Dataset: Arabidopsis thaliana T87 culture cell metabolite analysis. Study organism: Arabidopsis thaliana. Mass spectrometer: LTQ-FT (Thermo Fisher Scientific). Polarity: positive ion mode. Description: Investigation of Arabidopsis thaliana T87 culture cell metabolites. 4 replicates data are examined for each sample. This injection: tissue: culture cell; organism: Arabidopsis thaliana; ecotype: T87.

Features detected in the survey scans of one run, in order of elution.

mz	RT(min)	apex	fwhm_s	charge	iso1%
705.314	49.20	1.1e4	13	-	-
267.181	49.21	1.2e4	13	-	-
517.326	49.21	6.8e3	11	-	-
752.516	49.23	5.8e3	25	-	-
355.279	49.23	5.0e3	13	-	-
540.311	49.24	1.3e4	11	-	-
269.662	49.26	1.1e4	13	-	-
528.327	49.26	1.0e4	8	-	-
1247.792	49.26	6.8e3	16	-	-
556.297	49.26	6.0e3	7	-	-
267.182	49.27	1.5e4	9	-	-
1033.669	49.27	1.1e4	10	-	-
269.657	49.27	9.7e3	13	-	-
1221.860	49.27	8.2e3	8	-	-
1245.780	49.27	8.1e3	9	-	-
1113.611	49.27	8.0e3	10	-	-
528.320	49.27	7.3e3	8	-	-
267.179	49.27	6.3e3	16	-	-
351.881	49.27	4.7e3	5	-	-
258.669	49.27	3.3e3	8	-	-
539.308	49.29	3.9e4	14	-	-
534.352	49.29	2.6e4	13	1	34
269.660	49.29	2.1e4	14	2	35
527.825	49.30	1.7e4	9	-	-
1223.795	49.30	1.7e4	12	1	72
269.658	49.30	1.2e4	13	-	-
499.317	49.30	7.9e3	14	-	-
527.818	49.30	6.7e3	8	-	-
527.814	49.30	5.8e3	8	-	-
1051.653	49.30	4.3e3	7	-	-
355.285	49.32	2.9e4	12	-	-
1058.658	49.32	9.4e3	7	-	-
1218.841	49.32	6.9e3	8	-	-
1114.617	49.32	5.9e3	6	-	-
539.293	49.32	4.2e3	8	-	-
555.294	49.34	1.9e4	14	-	-
1225.811	49.34	1.4e4	16	1	79
270.163	49.34	4.3e3	8	-	-
597.279	49.37	8.6e3	9	-	-
704.503	49.43	5.2e3	7	-	-
